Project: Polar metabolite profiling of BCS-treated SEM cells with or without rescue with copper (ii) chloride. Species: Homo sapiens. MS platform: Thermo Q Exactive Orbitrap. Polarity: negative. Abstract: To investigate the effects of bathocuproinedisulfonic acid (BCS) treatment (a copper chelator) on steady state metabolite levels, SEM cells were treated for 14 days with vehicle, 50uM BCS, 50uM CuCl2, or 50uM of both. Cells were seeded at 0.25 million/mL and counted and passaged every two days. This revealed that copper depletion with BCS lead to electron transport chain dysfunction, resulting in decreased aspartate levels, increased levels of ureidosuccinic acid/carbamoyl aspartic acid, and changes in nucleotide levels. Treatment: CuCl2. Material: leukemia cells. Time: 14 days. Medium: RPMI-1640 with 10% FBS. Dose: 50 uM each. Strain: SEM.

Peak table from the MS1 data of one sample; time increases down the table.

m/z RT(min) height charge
295.046 11.21 2.2e5 -
394.032 11.21 2.2e5 -
265.057 11.21 1.7e5 -
331.031 11.21 1.3e5 -
140.983 11.21 1.3e5 -
565.958 11.21 1.1e5 -
231.051 11.21 1.1e5 -
231.015 11.21 1.1e5 -
279.015 11.24 1.7e6 1
179.020 11.24 1.6e6 -
177.004 11.24 5.0e5 -
402.996 11.24 4.6e5 -
309.047 11.24 4.0e5 -
163.040 11.24 2.3e5 -
255.015 11.24 1.9e5 -
106.023 11.24 1.7e5 -
261.966 11.26 1.3e6 1
249.025 11.26 4.8e5 1
135.036 11.26 2.3e5 -
319.044 11.26 2.2e5 -
327.036 11.26 1.2e5 -
213.041 11.26 1.1e5 -
281.051 11.29 2.5e5 -
509.059 11.29 2.4e5 -
241.035 11.29 2.0e5 -
267.036 11.31 5.7e5 -
247.046 11.31 1.9e6 1
175.036 11.31 1.9e6 1
132.030 11.31 1.8e6 -
249.062 11.31 5.6e5 1
256.046 11.31 1.5e5 -
316.981 11.31 1.1e5 -
293.052 11.33 1.4e6 1
333.047 11.34 2.6e5 -
367.031 11.34 2.2e5 -
299.041 11.34 1.7e5 -
451.073 11.34 1.4e5 -
363.057 11.34 1.3e5 1
189.041 11.34 1.2e5 -
259.023 11.34 1.0e5 -
347.062 11.36 1.7e5 1
323.062 11.36 1.6e5 -
339.057 11.36 1.2e5 -
341.052 11.36 1.2e5 -
365.073 11.36 1.1e5 -
125.097 11.36 1.0e5 -
237.004 11.38 1.6e5 -
391.089 11.38 1.5e5 1
389.074 11.38 1.4e5 -
275.041 11.39 1.2e6 1
263.041 11.39 4.6e5 1
321.047 11.39 3.2e5 -
185.046 11.39 2.2e5 -
289.057 11.39 1.6e5 -
329.052 11.39 1.4e5 -
234.989 11.39 1.1e5 -
205.035 11.39 1.1e5 -
199.991 11.39 1.1e5 -
315.036 11.41 3.0e5 1
341.073 11.41 1.1e6 1
221.030 11.41 8.3e5 -
257.030 11.41 6.3e5 -
188.982 11.41 1.6e5 -
88.004 11.41 1.5e5 -
271.009 11.41 1.4e5 -
243.015 11.43 1.2e5 -
275.089 11.44 1.2e5 -
335.007 11.48 1.0e6 1
334.010 11.48 2.4e5 -
293.032 11.48 2.2e5 -
246.990 11.49 6.3e5 1
72.993 11.49 3.6e5 -
365.017 11.49 2.5e5 1
245.994 11.49 1.5e5 -
291.017 11.49 1.5e5 -
319.012 11.49 1.4e5 -
307.011 11.49 1.3e5 -
140.981 11.49 1.3e5 -
263.022 11.49 1.3e5 -
303.084 11.51 1.1e6 1
201.004 11.52 1.6e6 1
285.073 11.52 4.4e5 -
178.983 11.52 3.8e5 -
277.001 11.52 3.0e5 -
184.986 11.52 2.9e5 -
337.022 11.52 2.0e5 -
111.045 11.52 1.3e5 -
177.986 11.52 1.3e5 -
260.986 11.52 1.2e5 -
378.927 11.52 1.2e5 1
300.950 11.53 5.4e5 -
222.972 11.53 2.0e5 -
299.954 11.53 1.4e5 -
173.009 11.54 5.0e5 -
438.014 11.54 1.7e5 1
330.961 11.54 1.1e5 -
402.012 11.56 1.3e5 -
291.036 11.57 1.3e6 1
335.043 11.57 9.1e5 -
201.041 11.57 2.8e5 -
